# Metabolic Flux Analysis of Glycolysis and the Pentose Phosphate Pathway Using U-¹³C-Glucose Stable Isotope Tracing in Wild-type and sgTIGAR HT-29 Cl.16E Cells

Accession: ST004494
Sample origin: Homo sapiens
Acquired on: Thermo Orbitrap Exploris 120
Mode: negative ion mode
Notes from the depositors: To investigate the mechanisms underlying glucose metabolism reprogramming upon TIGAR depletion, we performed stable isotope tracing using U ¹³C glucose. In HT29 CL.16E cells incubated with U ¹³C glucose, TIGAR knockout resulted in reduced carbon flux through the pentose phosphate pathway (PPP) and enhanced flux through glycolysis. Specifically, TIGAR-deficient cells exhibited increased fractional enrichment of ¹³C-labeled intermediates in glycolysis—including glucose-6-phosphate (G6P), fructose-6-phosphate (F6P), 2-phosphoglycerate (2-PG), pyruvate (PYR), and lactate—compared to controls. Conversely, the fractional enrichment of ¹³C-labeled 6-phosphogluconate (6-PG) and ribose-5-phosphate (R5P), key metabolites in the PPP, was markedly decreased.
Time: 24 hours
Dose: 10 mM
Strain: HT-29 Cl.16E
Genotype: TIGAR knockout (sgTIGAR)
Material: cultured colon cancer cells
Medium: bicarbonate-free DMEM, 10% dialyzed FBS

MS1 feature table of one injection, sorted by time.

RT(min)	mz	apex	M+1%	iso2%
5.85	308.005	8.0e5	-	-
5.85	752.060	7.5e5	-	-
5.85	113.016	6.6e5	-	-
5.85	963.095	4.9e5	30	-
5.86	111.009	1.3e6	-	-
5.86	141.017	1.3e6	-	-
5.86	541.023	6.7e5	8	-
5.86	774.042	3.4e5	-	-
5.86	850.036	2.5e5	-	-
5.86	264.039	2.4e5	-	-
5.86	300.866	2.2e5	-	-
5.86	531.092	2.2e5	-	-
5.86	985.077	2.2e5	-	-
5.86	329.987	5.6e5	-	-
5.86	364.968	4.7e5	-	-
5.86	563.005	3.3e5	-	-
5.86	639.000	3.1e5	-	-
5.86	363.019	3.0e5	-	-
5.86	409.954	2.7e5	-	-
5.86	872.018	2.4e5	-	-
5.86	676.064	2.1e5	-	-
5.87	196.036	2.0e6	-	-
5.87	196.895	1.7e6	-	-
5.87	351.969	4.9e5	-	-
5.87	660.982	3.1e5	-	-
5.87	112.012	7.2e5	-	-
5.87	92.034	6.4e5	-	-
5.87	449.946	2.4e5	-	-
5.87	427.964	2.3e5	-	-
5.87	195.033	1.7e6	-	-
5.87	113.016	8.0e5	-	-
5.87	318.877	4.8e5	-	-
5.87	116.929	3.2e5	-	-
5.87	203.023	2.8e5	-	-
5.88	111.009	1.2e6	-	-
5.88	90.019	2.3e5	-	-
5.88	467.091	2.2e5	26	-
5.88	154.966	2.0e5	-	-
5.89	469.098	2.7e5	25	-
5.89	216.928	3.3e5	-	-
